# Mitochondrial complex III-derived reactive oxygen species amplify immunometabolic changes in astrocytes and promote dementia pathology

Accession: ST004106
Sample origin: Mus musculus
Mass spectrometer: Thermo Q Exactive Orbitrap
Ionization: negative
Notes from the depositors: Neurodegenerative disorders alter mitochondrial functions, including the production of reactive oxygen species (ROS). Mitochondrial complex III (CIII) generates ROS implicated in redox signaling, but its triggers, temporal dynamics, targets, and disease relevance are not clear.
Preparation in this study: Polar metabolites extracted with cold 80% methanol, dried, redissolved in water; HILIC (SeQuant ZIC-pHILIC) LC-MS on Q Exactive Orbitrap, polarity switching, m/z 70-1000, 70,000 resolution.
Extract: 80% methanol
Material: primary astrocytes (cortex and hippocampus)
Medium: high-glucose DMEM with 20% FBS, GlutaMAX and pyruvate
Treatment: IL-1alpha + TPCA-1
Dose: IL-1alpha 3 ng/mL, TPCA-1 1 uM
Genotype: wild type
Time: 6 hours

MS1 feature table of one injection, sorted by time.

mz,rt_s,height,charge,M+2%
116.043,865,2.4e4,-,-
103.004,865,2.4e4,-,-
324.909,866,2.4e5,-,-
602.906,866,2.3e5,1,-
282.970,866,1.8e5,2,-
269.950,866,1.1e5,-,-
386.095,866,8.5e4,-,-
267.900,866,6.1e4,-,-
129.030,866,5.2e4,-,-
131.071,866,4.3e4,-,-
135.020,866,3.7e4,-,-
172.061,866,3.1e4,-,-
111.020,867,2.5e5,-,-
342.920,867,6.6e4,-,-
114.936,867,3.6e4,-,-
178.930,867,3.3e4,-,-
414.838,867,3.2e4,-,-
178.912,867,3.1e4,-,-
370.969,867,3.0e4,-,-
148.040,867,2.4e4,-,-
252.960,868,2.6e5,-,-
141.019,868,1.0e5,-,-
580.931,868,7.8e4,-,-
178.950,868,7.4e4,-,-
299.955,868,4.1e4,-,-
368.968,868,3.8e4,-,-
820.827,868,3.6e4,-,-
434.833,868,3.4e4,-,-
197.922,868,2.8e4,-,-
217.948,868,2.6e4,-,-
482.997,868,2.5e4,-,-
217.908,868,2.5e4,-,-
96.935,868,2.5e4,-,-
314.876,870,1.5e5,-,-
240.977,870,7.4e4,-,-
412.850,870,6.4e4,-,-
198.927,870,5.7e4,-,-
79.957,870,4.5e4,-,-
150.056,870,4.0e4,-,-
132.086,870,3.7e4,-,-
336.016,870,3.4e4,-,-
273.002,870,3.1e4,-,-
276.918,870,2.4e4,-,-
176.917,871,3.3e5,-,-
336.858,871,1.7e5,-,-
218.905,871,1.4e5,-,-
97.959,871,1.4e5,-,-
232.883,871,8.5e4,-,-
254.894,871,8.2e4,-,-
276.842,871,7.3e4,-,-
303.458,871,6.9e4,-,-
275.017,871,6.9e4,-,-
270.948,871,5.2e4,-,-
798.853,871,4.9e4,-,-
314.864,871,4.8e4,-,-
256.900,871,3.1e4,-,-
270.451,871,2.8e4,-,-
238.972,871,2.7e4,-,-
316.871,871,2.6e4,-,-
196.885,872,4.0e5,-,-
175.937,872,6.0e4,-,-
178.963,872,5.8e4,-,-
197.885,872,5.1e4,-,-
259.839,872,4.9e4,-,-
194.999,872,4.7e4,-,-
162.031,872,2.8e4,-,-
236.883,872,2.6e4,-,-
128.040,872,2.6e4,-,-
336.868,873,9.7e4,-,-
236.893,873,5.1e4,-,-
298.953,873,3.9e4,-,-
193.071,873,2.7e4,-,-
238.891,873,2.7e4,-,-
155.035,873,2.5e4,-,-
252.915,875,1.5e5,-,-
96.963,875,9.9e4,-,-
218.944,875,8.9e4,-,-
579.944,875,4.7e4,-,-
167.035,875,4.5e4,-,-
276.927,875,4.4e4,-,-
218.914,875,3.6e4,-,-
372.984,875,3.0e4,-,-
150.002,875,2.7e4,-,-
140.967,875,2.5e4,-,-
216.918,876,3.7e5,-,-
232.892,876,2.6e4,-,-
414.848,876,2.6e4,-,-
254.904,877,3.4e5,-,-
314.895,877,2.0e5,-,-
272.914,877,1.6e5,-,-
404.043,877,5.2e4,-,-
412.860,877,4.3e4,-,-
348.902,877,4.1e4,-,-
260.475,877,3.9e4,-,-
332.881,877,3.0e4,-,-
272.883,877,2.9e4,-,-
344.029,877,2.7e4,-,-
138.971,879,3.9e5,-,-
200.986,879,2.4e5,1,-
270.925,879,1.2e5,-,-
